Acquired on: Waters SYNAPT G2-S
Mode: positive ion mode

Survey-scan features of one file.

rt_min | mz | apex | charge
9.46 | 242.847 | 7.2e2 | -
9.46 | 313.236 | 6.6e2 | -
9.46 | 496.328 | 6.3e2 | -
9.46 | 622.473 | 4.8e2 | -
9.46 | 497.395 | 4.7e2 | -
9.46 | 236.998 | 4.6e2 | -
9.46 | 152.023 | 4.5e2 | -
9.46 | 467.301 | 4.4e2 | -
9.46 | 284.815 | 3.9e2 | -
9.46 | 365.106 | 3.4e2 | -
9.46 | 195.121 | 3.4e2 | -
9.46 | 577.247 | 3.4e2 | -
9.46 | 244.846 | 2.9e2 | -
9.46 | 152.063 | 2.6e2 | -
9.54 | 327.230 | 3.1e3 | -
9.54 | 609.358 | 9.3e2 | -
9.54 | 132.078 | 7.6e2 | -
9.54 | 443.219 | 7.5e2 | -
9.54 | 233.076 | 7.3e2 | -
9.54 | 319.261 | 7.1e2 | -
9.54 | 226.159 | 6.8e2 | -
9.54 | 146.980 | 5.9e2 | -
9.54 | 280.097 | 5.4e2 | -
9.54 | 104.071 | 5.0e2 | -
9.54 | 449.197 | 4.9e2 | -
9.54 | 241.177 | 4.7e2 | -
9.54 | 160.097 | 4.5e2 | -
9.54 | 229.107 | 4.4e2 | -
9.54 | 780.150 | 4.0e2 | 1
9.54 | 318.125 | 3.7e2 | -
9.54 | 141.067 | 3.5e2 | -
9.54 | 374.303 | 2.8e2 | -
9.54 | 442.299 | 2.7e2 | -
9.54 | 172.152 | 2.4e2 | -
9.60 | 339.249 | 1.5e3 | -
9.60 | 200.863 | 1.5e3 | -
9.60 | 427.245 | 1.3e3 | -
9.60 | 216.837 | 9.4e2 | -
9.60 | 114.067 | 8.9e2 | -
9.60 | 156.043 | 8.6e2 | -
9.60 | 145.105 | 7.2e2 | -
9.60 | 136.022 | 6.0e2 | -
9.60 | 231.121 | 5.1e2 | -
9.60 | 664.521 | 4.5e2 | -
9.60 | 787.585 | 3.0e2 | -
9.60 | 362.762 | 2.8e2 | -
9.66 | 184.889 | 3.0e3 | -
9.66 | 371.256 | 2.5e3 | -
9.66 | 282.279 | 2.3e3 | -
9.66 | 457.315 | 1.5e3 | -
9.66 | 425.287 | 1.2e3 | -
9.66 | 459.308 | 1.1e3 | -
9.66 | 383.277 | 1.0e3 | -
9.66 | 138.103 | 9.3e2 | -
9.66 | 610.180 | 4.9e2 | -
9.66 | 258.821 | 4.8e2 | -
9.66 | 305.157 | 4.6e2 | -
9.66 | 167.080 | 3.4e2 | -
9.66 | 779.151 | 3.2e2 | -
9.74 | 369.260 | 1.2e3 | -
9.74 | 230.143 | 1.2e3 | -
9.74 | 471.328 | 6.7e2 | -
9.74 | 255.120 | 6.3e2 | -
9.74 | 136.048 | 4.6e2 | -
9.74 | 329.230 | 4.5e2 | -
9.74 | 153.066 | 3.8e2 | -
9.74 | 308.207 | 3.3e2 | -
9.74 | 310.836 | 2.8e2 | -
9.80 | 171.150 | 2.2e3 | -
9.80 | 250.179 | 2.0e3 | -
9.80 | 353.268 | 1.7e3 | -
9.80 | 337.104 | 1.5e3 | -
9.80 | 199.181 | 1.4e3 | -
9.80 | 481.313 | 1.4e3 | -
9.80 | 427.301 | 8.9e2 | -
9.80 | 303.105 | 6.2e2 | -
9.80 | 148.113 | 5.9e2 | -
9.80 | 399.248 | 4.6e2 | -
9.80 | 299.110 | 3.7e2 | -
9.80 | 445.168 | 3.6e2 | -
9.80 | 122.072 | 3.1e2 | -
9.80 | 478.839 | 2.9e2 | -
9.80 | 168.114 | 2.9e2 | -
9.80 | 608.786 | 2.8e2 | -
9.80 | 166.109 | 2.8e2 | -
9.88 | 677.479 | 3.2e3 | -
9.88 | 327.100 | 2.2e3 | -
9.88 | 343.131 | 1.7e3 | -
9.88 | 282.222 | 1.2e3 | -
9.88 | 343.075 | 1.0e3 | -
9.88 | 359.106 | 8.9e2 | -
9.88 | 385.270 | 7.1e2 | -
9.88 | 395.087 | 4.3e2 | -
9.88 | 262.180 | 3.9e2 | -
9.88 | 232.170 | 3.7e2 | -
9.88 | 556.767 | 2.7e2 | -
9.94 | 413.323 | 2.5e3 | 1
9.94 | 268.850 | 8.6e2 | -
9.94 | 379.113 | 8.4e2 | -
9.94 | 302.079 | 6.9e2 | -
9.94 | 336.838 | 5.2e2 | -
9.94 | 504.845 | 5.1e2 | -
9.94 | 137.071 | 5.0e2 | -
9.94 | 153.103 | 4.4e2 | -
9.94 | 640.822 | 4.3e2 | -
9.94 | 250.870 | 3.5e2 | -
10.02 | 261.110 | 1.7e3 | -
10.02 | 224.029 | 1.2e3 | -
10.02 | 187.127 | 1.1e3 | -
10.02 | 331.209 | 1.0e3 | -
10.02 | 259.116 | 5.5e2 | -
10.02 | 343.173 | 4.8e2 | -
10.02 | 195.125 | 4.6e2 | -
10.02 | 279.193 | 3.9e2 | -
10.02 | 317.137 | 2.9e2 | -
10.02 | 182.079 | 2.7e2 | -
10.02 | 377.177 | 2.2e2 | -
10.07 | 166.084 | 2.1e3 | -
10.07 | 466.319 | 1.7e3 | -
10.07 | 249.185 | 1.7e3 | -
10.07 | 213.146 | 1.1e3 | -
10.07 | 233.079 | 1.1e3 | -
10.07 | 289.126 | 1.0e3 | -
10.07 | 465.318 | 8.0e2 | -
10.07 | 398.241 | 6.6e2 | -
10.07 | 285.131 | 5.6e2 | -
10.07 | 114.092 | 5.3e2 | -
10.07 | 133.077 | 4.9e2 | -
10.07 | 293.172 | 4.8e2 | -
10.07 | 251.126 | 4.8e2 | -
10.07 | 350.267 | 4.0e2 | -
10.07 | 180.114 | 4.0e2 | -
10.07 | 329.157 | 3.8e2 | -
10.07 | 579.333 | 3.6e2 | -
10.07 | 269.137 | 3.4e2 | -
10.07 | 395.240 | 3.3e2 | -
10.07 | 190.108 | 3.1e2 | -
10.07 | 293.209 | 2.7e2 | -
10.13 | 360.244 | 1.4e3 | -
10.13 | 239.089 | 8.0e2 | -
10.13 | 187.095 | 7.1e2 | -
10.13 | 135.092 | 3.7e2 | -
10.13 | 261.147 | 3.0e2 | -
10.21 | 301.075 | 2.1e3 | -
10.21 | 284.294 | 2.0e3 | -
10.21 | 252.877 | 9.2e2 | -
10.21 | 691.493 | 8.8e2 | -
10.21 | 485.342 | 8.2e2 | -
10.21 | 236.168 | 8.0e2 | -
10.21 | 229.105 | 5.6e2 | -
10.21 | 385.232 | 5.6e2 | -
10.21 | 167.119 | 5.2e2 | -
10.21 | 178.133 | 4.4e2 | -
10.21 | 556.859 | 3.2e2 | -
10.21 | 404.824 | 3.2e2 | -
10.21 | 189.053 | 3.1e2 | -
10.27 | 471.365 | 1.2e3 | -
10.27 | 109.077 | 1.0e3 | -
10.27 | 182.058 | 9.9e2 | -
10.27 | 427.340 | 8.7e2 | -
10.27 | 383.313 | 7.6e2 | -
10.27 | 427.209 | 7.1e2 | -
10.27 | 320.863 | 6.6e2 | -
10.27 | 441.319 | 6.1e2 | -
10.27 | 270.978 | 5.0e2 | -
10.27 | 443.182 | 4.2e2 | -
10.27 | 187.145 | 3.5e2 | -
10.27 | 165.139 | 3.4e2 | -
10.27 | 428.828 | 2.3e2 | -
10.35 | 174.083 | 8.3e2 | -
10.35 | 220.112 | 7.7e2 | -
10.35 | 472.813 | 4.2e2 | -
10.35 | 175.098 | 3.7e2 | -
10.35 | 225.110 | 3.6e2 | -
10.35 | 388.852 | 2.4e2 | -
10.41 | 349.272 | 9.1e2 | -
10.41 | 373.220 | 5.2e2 | -
10.41 | 382.317 | 4.3e2 | -
10.41 | 171.063 | 4.0e2 | -
10.41 | 770.848 | 3.9e2 | -
10.41 | 249.146 | 3.6e2 | -
10.41 | 178.159 | 3.3e2 | -
10.41 | 240.006 | 3.2e2 | -
10.41 | 221.076 | 2.4e2 | -
10.49 | 317.121 | 2.5e3 | -
10.49 | 193.132 | 4.9e2 | -
10.49 | 498.905 | 4.9e2 | -
10.49 | 410.848 | 4.8e2 | -
10.49 | 488.870 | 4.3e2 | -
10.49 | 489.194 | 4.3e2 | -
10.49 | 190.098 | 4.2e2 | -
10.49 | 163.124 | 4.0e2 | -
10.49 | 174.103 | 3.8e2 | -
10.49 | 206.130 | 3.3e2 | -
10.49 | 130.160 | 2.7e2 | -
10.49 | 258.137 | 2.6e2 | -
10.54 | 524.359 | 2.4e3 | 2
10.54 | 171.100 | 1.7e3 | -
10.54 | 566.889 | 8.1e2 | -
10.54 | 354.284 | 6.5e2 | -
